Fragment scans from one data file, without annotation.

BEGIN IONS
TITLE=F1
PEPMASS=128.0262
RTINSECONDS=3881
128.0260 100
93.0572 43
END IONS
